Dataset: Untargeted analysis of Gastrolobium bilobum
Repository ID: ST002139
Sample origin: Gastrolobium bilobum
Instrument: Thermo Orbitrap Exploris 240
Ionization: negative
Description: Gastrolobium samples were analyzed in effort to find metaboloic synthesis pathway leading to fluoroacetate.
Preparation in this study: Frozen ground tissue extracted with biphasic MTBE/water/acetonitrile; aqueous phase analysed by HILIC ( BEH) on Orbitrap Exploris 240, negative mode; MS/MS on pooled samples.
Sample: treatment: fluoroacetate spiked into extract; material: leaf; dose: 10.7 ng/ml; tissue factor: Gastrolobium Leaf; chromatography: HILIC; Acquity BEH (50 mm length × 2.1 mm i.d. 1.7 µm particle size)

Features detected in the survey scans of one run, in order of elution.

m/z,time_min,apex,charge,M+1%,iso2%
201.906,0.03,4.8e4,-,-,-
120.032,0.04,1.3e5,-,-,-
231.937,0.04,8.1e4,-,-,-
50.520,0.04,6.5e4,-,-,-
68.996,0.05,9.8e4,-,-,-
227.057,0.06,6.5e4,-,-,-
408.823,0.10,5.1e4,-,-,-
80.002,0.12,5.0e4,-,-,-
227.059,0.12,4.9e4,-,-,-
195.811,0.14,9.9e4,-,-,-
93.008,0.14,4.7e5,-,-,-
197.808,0.14,1.1e5,-,-,-
226.979,0.14,6.7e4,-,-,-
199.805,0.14,6.5e4,-,-,-
205.840,0.14,1.6e5,-,-,-
349.867,0.14,1.3e5,1,17,-
340.836,0.14,8.5e4,-,-,-
275.880,0.14,6.5e4,-,-,-
172.868,0.14,5.7e4,-,-,-
207.837,0.15,1.3e5,-,-,-
119.908,0.15,6.1e4,-,-,-
264.935,0.15,5.6e4,-,-,-
394.891,0.15,5.4e4,-,-,-
209.834,0.15,4.9e4,-,-,-
593.122,0.15,2.0e5,1,49,46
248.960,0.15,1.5e5,-,-,-
683.172,0.15,1.5e5,-,-,-
98.949,0.15,1.1e5,-,-,-
684.173,0.15,1.1e5,1,70,-
101.941,0.15,8.6e4,-,-,-
729.178,0.15,6.5e4,1,41,-
147.947,0.15,6.4e4,-,-,-
385.873,0.15,5.7e4,-,-,-
129.936,0.15,4.0e5,1,8,-
586.374,0.15,2.8e5,-,-,-
313.079,0.15,2.3e5,1,28,21
165.041,0.15,1.7e5,-,-,-
543.442,0.15,1.6e5,1,40,-
180.973,0.15,1.5e5,-,-,-
223.909,0.15,1.3e5,-,-,-
174.926,0.15,1.0e5,-,-,-
223.028,0.15,9.1e4,-,-,-
619.371,0.15,8.2e4,1,35,-
145.942,0.15,5.6e4,-,-,-
65.265,0.15,5.5e4,-,-,-
335.891,0.15,2.3e5,-,-,-
189.932,0.15,1.5e5,-,-,-
218.963,0.15,1.5e5,-,-,-
172.958,0.15,1.3e5,-,-,-
462.117,0.15,7.5e4,-,-,-
102.932,0.15,7.2e4,-,-,-
681.296,0.15,7.1e4,-,-,-
445.085,0.15,7.0e4,-,-,-
601.362,0.15,6.7e4,-,-,-
331.932,0.15,6.7e4,-,-,-
535.135,0.15,6.2e4,-,-,-
281.950,0.15,5.5e4,-,-,-
581.140,0.15,5.2e4,-,-,-
240.059,0.15,5.1e4,-,-,-
130.937,0.15,5.0e4,-,-,-
383.880,0.15,5.0e4,-,-,-
262.976,0.15,4.9e4,-,-,-
129.976,0.16,5.4e5,-,-,-
487.379,0.16,5.3e5,1,34,-
250.145,0.16,4.2e5,1,16,-
489.395,0.16,2.0e5,1,23,-
339.233,0.16,1.9e5,1,24,-
545.299,0.16,1.9e5,1,36,-
553.289,0.16,1.7e5,1,35,-
461.116,0.16,1.4e5,-,-,-
177.903,0.16,1.2e5,-,-,-
602.369,0.16,9.4e4,-,-,-
239.903,0.16,9.3e4,-,-,-
599.382,0.16,8.9e4,-,-,-
367.907,0.16,5.6e4,-,-,-
347.990,0.16,5.1e4,-,-,-
116.928,0.16,5.6e5,-,-,-
316.018,0.16,3.6e5,-,-,-
220.147,0.16,2.6e5,-,-,-
171.947,0.16,2.2e5,-,-,-
273.891,0.16,2.2e5,-,-,-
630.387,0.16,1.2e5,-,-,-
195.906,0.16,1.0e5,-,-,-
165.019,0.16,1.0e5,-,-,-
547.315,0.16,8.8e4,-,-,-
318.013,0.16,7.7e4,-,-,-
231.917,0.16,7.6e4,-,-,-
157.931,0.16,6.7e4,-,-,-
315.893,0.16,6.1e4,-,-,-
196.902,0.16,6.0e4,-,-,-
359.084,0.16,6.0e4,-,-,-
241.049,0.16,5.9e4,-,-,-
635.368,0.16,5.0e4,-,-,-
114.990,0.16,4.7e4,-,-,-
299.919,0.16,4.2e5,1,16,-
191.056,0.16,2.3e5,-,-,-
98.939,0.16,1.5e5,-,-,-
115.921,0.16,1.4e5,-,-,-
277.908,0.16,1.1e5,-,-,-
113.989,0.16,1.1e5,-,-,-
87.009,0.16,1.0e5,-,-,-
148.050,0.16,8.2e4,-,-,-
521.355,0.16,6.7e4,-,-,-
523.279,0.16,6.5e4,-,-,-
353.215,0.16,5.2e4,-,-,-
583.386,0.16,5.8e5,1,42,12
603.377,0.16,5.6e5,1,39,-
489.277,0.16,5.3e5,1,26,34
257.035,0.16,5.1e5,-,-,-
412.192,0.16,2.3e5,1,38,-
495.369,0.16,2.2e5,1,32,-
68.996,0.16,1.6e5,-,-,-
98.956,0.16,1.4e5,-,-,-
564.344,0.16,1.4e5,-,-,-
346.177,0.16,1.3e5,-,-,-
399.323,0.16,1.3e5,-,-,-
148.054,0.16,1.3e5,-,-,-
191.020,0.16,1.2e5,-,-,-
63.044,0.16,1.0e5,-,-,-
432.333,0.16,9.1e4,-,-,-
263.165,0.16,8.9e4,-,-,-
133.014,0.16,8.7e4,-,-,-
219.950,0.16,8.6e4,-,-,-
540.271,0.16,8.5e4,-,-,-
335.129,0.16,8.2e4,-,-,-
264.160,0.16,8.1e4,-,-,-
511.327,0.16,8.0e4,-,-,-
98.907,0.16,7.0e4,-,-,-
158.976,0.16,6.5e4,-,-,-
259.030,0.16,6.2e4,-,-,-
525.294,0.16,5.2e4,-,-,-
199.007,0.16,5.1e4,-,-,-
363.200,0.16,5.1e4,-,-,-
235.926,0.17,6.0e5,-,-,-
382.333,0.17,3.7e5,-,-,-
317.139,0.17,3.5e5,1,23,-
117.019,0.17,3.1e5,-,-,-
80.975,0.17,3.0e5,-,-,-
580.339,0.17,2.3e5,1,45,-
195.139,0.17,2.3e5,-,-,-
395.244,0.17,1.8e5,-,-,-
296.150,0.17,1.7e5,-,-,-
528.088,0.17,1.7e5,-,-,-
372.304,0.17,1.6e5,-,-,-
283.264,0.17,1.6e5,-,-,-
384.165,0.17,1.5e5,-,-,-
530.086,0.17,1.5e5,-,-,-
277.184,0.17,1.5e5,-,-,-
477.254,0.17,1.3e5,-,-,-
289.181,0.17,1.3e5,-,-,-
78.919,0.17,1.2e5,-,-,-
171.066,0.17,1.2e5,-,-,-
353.200,0.17,1.2e5,-,-,-
82.972,0.17,1.2e5,-,-,-
117.929,0.17,1.1e5,-,-,-
537.294,0.17,1.1e5,-,-,-
556.458,0.17,9.3e4,-,-,-
338.161,0.17,9.0e4,-,-,-
62.985,0.17,8.4e4,-,-,-
305.151,0.17,8.3e4,-,-,-
291.927,0.17,5.5e4,-,-,-
462.175,0.17,5.0e4,-,-,-
311.169,0.17,5.1e5,1,17,-
325.184,0.17,3.8e5,1,24,-
297.153,0.17,3.3e5,1,18,-
534.989,0.17,3.2e5,1,19,-
383.190,0.17,2.8e5,1,24,-
379.195,0.17,1.9e5,-,-,-
278.140,0.17,1.5e5,-,-,-
60.780,0.17,1.4e5,-,-,-
265.148,0.17,1.4e5,-,-,-
303.160,0.17,1.4e5,-,-,-
503.067,0.17,1.4e5,-,-,-
393.196,0.17,1.2e5,-,-,-
596.334,0.17,1.2e5,-,-,-
307.192,0.17,1.2e5,-,-,-
80.917,0.17,1.2e5,-,-,-
437.256,0.17,1.1e5,-,-,-
339.200,0.17,1.0e5,-,-,-
330.171,0.17,9.9e4,-,-,-
501.069,0.17,9.9e4,-,-,-
540.983,0.17,9.9e4,-,-,-
305.216,0.17,8.5e4,-,-,-
405.229,0.17,8.0e4,-,-,-
409.223,0.17,7.8e4,-,-,-
185.947,0.17,7.5e4,-,-,-
88.004,0.17,7.3e4,-,-,-
323.150,0.17,7.0e4,-,-,-
225.150,0.17,6.4e4,-,-,-
333.208,0.17,6.3e4,-,-,-
145.931,0.17,5.9e4,-,-,-
285.117,0.17,5.2e4,-,-,-
305.140,0.17,4.8e4,-,-,-
395.291,0.17,3.9e5,1,29,-
564.006,0.17,2.8e5,1,29,49
355.158,0.17,2.7e5,1,20,-
377.197,0.17,2.3e5,-,-,-
562.008,0.17,2.0e5,-,-,-
309.207,0.17,1.9e5,-,-,-
685.261,0.17,1.7e5,1,41,-
393.278,0.17,1.7e5,-,-,-
294.135,0.17,1.7e5,-,-,-
410.291,0.17,1.6e5,-,-,-
322.166,0.17,1.5e5,-,-,-
63.993,0.17,1.4e5,-,-,-
683.262,0.17,1.3e5,1,47,-
273.098,0.17,1.3e5,-,-,-
216.088,0.17,1.2e5,-,-,-
446.222,0.17,1.1e5,-,-,-
289.119,0.17,9.7e4,-,-,-
317.212,0.17,9.1e4,-,-,-
445.329,0.17,9.1e4,-,-,-
419.204,0.17,9.0e4,-,-,-
194.082,0.17,8.9e4,-,-,-
261.098,0.17,8.4e4,-,-,-
400.262,0.17,7.6e4,-,-,-
336.120,0.17,7.5e4,-,-,-
297.244,0.17,6.1e4,-,-,-
391.213,0.17,5.9e4,-,-,-
307.155,0.17,5.7e4,-,-,-
339.254,0.17,5.7e4,-,-,-
321.171,0.17,5.6e4,-,-,-
285.065,0.17,5.5e4,-,-,-
397.307,0.17,5.9e5,1,22,-
433.284,0.17,3.4e5,1,33,38
430.317,0.17,3.1e5,-,-,-
398.328,0.17,3.0e5,-,-,-
271.082,0.17,2.2e5,-,-,-
280.155,0.17,2.1e5,-,-,-
355.176,0.17,2.0e5,-,-,-
353.161,0.17,1.8e5,-,-,-
413.302,0.17,1.8e5,1,34,-
235.072,0.17,1.8e5,-,-,-
285.909,0.17,1.6e5,-,-,-
341.197,0.17,1.5e5,-,-,-
347.161,0.17,1.4e5,-,-,-
386.282,0.17,1.2e5,-,-,-
395.207,0.17,1.0e5,-,-,-
337.214,0.17,9.8e4,-,-,-
249.942,0.17,8.4e4,-,-,-
441.298,0.17,8.1e4,-,-,-
187.098,0.17,7.2e4,-,-,-
466.366,0.17,7.0e4,-,-,-
283.119,0.17,6.9e4,-,-,-
118.924,0.17,6.5e4,-,-,-
301.181,0.17,5.8e4,-,-,-
246.114,0.17,5.8e4,-,-,-
274.109,0.17,5.7e4,-,-,-
457.263,0.17,5.3e4,-,-,-
401.158,0.17,5.2e4,-,-,-
371.171,0.17,4.7e4,-,-,-
259.955,0.18,3.9e5,-,-,-
325.166,0.18,2.6e5,-,-,-
179.046,0.18,1.6e5,-,-,-
232.098,0.18,1.5e5,-,-,-
152.035,0.18,1.5e5,-,-,-
195.103,0.18,1.4e5,-,-,-
167.108,0.18,1.4e5,-,-,-
311.186,0.18,1.3e5,-,-,-
280.119,0.18,7.9e4,-,-,-
275.165,0.18,7.0e4,-,-,-
236.953,0.18,6.9e4,-,-,-
354.131,0.18,6.3e4,-,-,-
353.085,0.18,6.2e4,-,-,-
305.114,0.18,5.3e4,-,-,-
162.978,0.18,4.8e4,-,-,-
311.223,0.18,4.6e5,1,23,-
428.302,0.18,3.7e5,-,-,-
299.259,0.18,3.6e5,1,25,-
297.207,0.18,3.2e5,1,21,-
427.282,0.18,2.6e5,1,26,-
418.273,0.18,2.0e5,1,41,21
432.272,0.18,2.0e5,-,-,-
384.215,0.18,1.8e5,1,24,-
403.282,0.18,1.7e5,-,-,-
323.223,0.18,1.6e5,-,-,-
302.088,0.18,1.4e5,-,-,-
169.834,0.18,1.1e5,-,-,-
385.296,0.18,1.0e5,-,-,-
213.880,0.18,1.0e5,-,-,-
338.136,0.18,9.4e4,-,-,-
230.028,0.18,9.0e4,-,-,-
261.951,0.18,8.7e4,-,-,-
439.306,0.18,8.4e4,-,-,-
224.166,0.18,8.2e4,-,-,-
387.287,0.18,7.2e4,-,-,-
387.251,0.18,6.6e4,-,-,-
351.181,0.18,6.4e4,-,-,-
376.263,0.18,6.1e4,-,-,-
285.098,0.18,6.1e4,-,-,-
218.082,0.18,5.6e4,-,-,-
422.286,0.18,5.1e4,-,-,-
138.020,0.18,6.0e5,-,-,-
165.031,0.18,5.0e5,-,-,-
445.292,0.18,4.5e5,1,17,-
412.307,0.18,4.2e5,-,-,-
473.283,0.18,3.2e5,-,-,-
281.139,0.18,2.0e5,-,-,-
474.283,0.18,1.9e5,-,-,-
458.287,0.18,1.5e5,-,-,-
385.235,0.18,1.3e5,-,-,-
404.241,0.18,1.2e5,-,-,-
395.176,0.18,1.1e5,-,-,-
293.151,0.18,1.1e5,-,-,-
220.098,0.18,1.0e5,-,-,-
242.946,0.18,9.9e4,-,-,-
210.077,0.18,8.7e4,-,-,-
455.264,0.18,8.0e4,-,-,-
327.145,0.18,6.3e4,-,-,-
409.148,0.18,6.2e4,-,-,-
435.239,0.18,6.0e4,-,-,-
305.176,0.18,5.4e4,-,-,-
155.071,0.18,4.7e4,-,-,-
283.191,0.18,4.5e5,1,18,-
271.228,0.18,4.1e5,1,15,-
501.269,0.18,3.1e5,1,32,-
269.176,0.18,3.1e5,1,17,-
341.161,0.18,2.2e5,1,33,-
311.150,0.18,2.0e5,-,-,-
518.259,0.18,1.5e5,-,-,-
358.151,0.18,1.4e5,-,-,-
193.025,0.18,1.3e5,-,-,-
299.125,0.18,1.0e5,-,-,-
297.171,0.18,9.6e4,-,-,-
281.176,0.18,8.9e4,-,-,-
371.153,0.18,8.4e4,-,-,-
197.020,0.18,6.9e4,-,-,-
416.156,0.18,6.1e4,-,-,-
225.077,0.18,6.0e4,-,-,-
349.867,0.18,5.9e4,-,-,-
343.249,0.18,5.3e4,-,-,-
325.129,0.18,5.2e4,-,-,-
179.010,0.18,3.9e5,-,-,-
337.202,0.18,2.9e5,1,23,-
403.208,0.18,2.4e5,1,29,36
361.166,0.18,1.6e5,-,-,-
394.219,0.18,1.4e5,-,-,-
325.202,0.18,1.4e5,-,-,-
377.230,0.18,1.2e5,-,-,-
434.215,0.18,1.2e5,-,-,-
401.230,0.18,9.8e4,-,-,-
321.137,0.18,9.6e4,-,-,-
169.051,0.18,8.1e4,-,-,-
487.249,0.18,6.8e4,-,-,-
217.035,0.18,6.6e4,-,-,-
417.261,0.18,6.2e4,-,-,-
391.200,0.18,5.4e4,-,-,-
182.046,0.18,5.4e4,-,-,-
251.165,0.18,5.0e4,-,-,-
425.328,0.18,4.8e4,-,-,-
243.087,0.18,4.7e4,-,-,-
248.001,0.19,3.8e5,-,-,-
310.997,0.19,3.6e5,-,-,-
418.220,0.19,3.1e5,1,30,-
240.161,0.19,2.6e5,-,-,-
255.160,0.19,2.6e5,1,22,-
400.197,0.19,2.5e5,1,19,-
299.150,0.19,2.5e5,-,-,-
121.030,0.19,2.1e5,-,-,-
309.171,0.19,2.0e5,1,25,-
449.279,0.19,1.6e5,-,-,-
499.171,0.19,1.4e5,-,-,-
312.994,0.19,1.4e5,-,-,-
432.333,0.19,1.3e5,-,-,-
249.998,0.19,1.3e5,-,-,-
449.324,0.19,1.3e5,-,-,-
267.066,0.19,1.1e5,-,-,-
406.309,0.19,1.1e5,-,-,-
492.293,0.19,8.3e4,-,-,-
443.276,0.19,7.8e4,-,-,-
422.304,0.19,6.9e4,-,-,-
307.080,0.19,6.0e4,-,-,-
315.146,0.19,4.8e4,-,-,-
303.145,0.19,4.8e4,-,-,-
247.119,0.19,4.7e4,-,-,-
393.192,0.19,4.7e4,-,-,-
337.173,0.19,6.0e5,1,13,-
313.239,0.19,4.0e5,1,20,-
320.183,0.19,3.4e5,1,15,-
274.177,0.19,3.3e5,-,-,-
433.328,0.19,3.0e5,-,-,-
416.338,0.19,2.6e5,1,25,-
310.154,0.19,2.0e5,-,-,-
209.155,0.19,1.7e5,-,-,-
200.104,0.19,1.4e5,-,-,-
259.119,0.19,1.3e5,-,-,-
241.039,0.19,1.0e5,-,-,-
312.152,0.19,9.5e4,-,-,-
287.044,0.19,9.2e4,-,-,-
199.061,0.19,9.1e4,-,-,-
257.212,0.19,7.0e4,-,-,-
401.266,0.19,6.6e4,-,-,-
315.051,0.19,6.5e4,-,-,-
451.274,0.19,6.1e4,-,-,-
447.166,0.19,5.7e4,-,-,-
219.099,0.19,4.2e5,-,-,-
165.056,0.19,3.9e5,-,-,-
447.307,0.19,3.8e5,1,31,-
463.303,0.19,2.5e5,1,22,-
99.020,0.19,2.4e5,-,-,-
